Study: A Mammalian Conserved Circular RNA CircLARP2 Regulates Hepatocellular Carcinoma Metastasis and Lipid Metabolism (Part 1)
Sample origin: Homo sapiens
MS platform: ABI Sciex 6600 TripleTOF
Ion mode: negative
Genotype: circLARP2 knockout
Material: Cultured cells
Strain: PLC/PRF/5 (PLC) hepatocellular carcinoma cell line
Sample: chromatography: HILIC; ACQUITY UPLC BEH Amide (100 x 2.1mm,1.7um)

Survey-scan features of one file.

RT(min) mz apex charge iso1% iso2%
6.29 617.186 5.9e5 1 28 -
6.29 691.505 5.7e5 1 36 11
6.29 555.216 4.8e5 - - -
6.29 474.364 4.7e5 1 29 -
6.29 474.194 4.0e5 1 24 -
6.29 543.182 3.3e5 - - -
6.29 445.240 3.3e5 - - -
6.29 611.170 2.4e5 - - -
6.29 238.932 2.3e5 - - -
6.29 679.157 2.2e5 - - -
6.29 753.161 2.1e5 - - -
6.29 923.441 1.4e5 - - -
6.29 465.233 1.4e5 - - -
6.29 409.211 1.3e5 - - -
6.29 429.196 1.3e5 - - -
6.29 268.955 1.2e5 - - -
6.29 495.223 1.2e5 - - -
6.29 343.996 1.1e5 - - -
6.29 929.458 1.0e5 - - -
6.30 589.520 1.2e6 1 41 10
6.30 657.507 6.3e5 1 43 12
6.30 725.495 4.6e5 1 39 -
6.30 341.224 4.0e5 1 24 41
6.30 787.466 3.9e5 1 32 -
6.30 793.483 2.7e5 - - -
6.30 855.453 2.6e5 1 50 -
6.30 399.324 2.1e5 - - -
6.30 403.194 1.6e5 - - -
6.30 1031.749 1.5e5 - - -
6.30 266.152 1.3e5 - - -
6.30 393.242 1.2e5 - - -
6.30 849.437 1.1e5 1 72 -
6.30 765.473 1.1e5 - - -
6.32 651.490 4.9e5 1 37 -
6.32 791.490 4.6e5 - - -
6.32 719.478 4.1e5 1 43 -
6.32 895.774 3.5e5 1 54 -
6.32 329.271 3.4e5 - - -
6.32 712.461 1.9e5 1 33 -
6.32 963.761 1.8e5 1 82 -
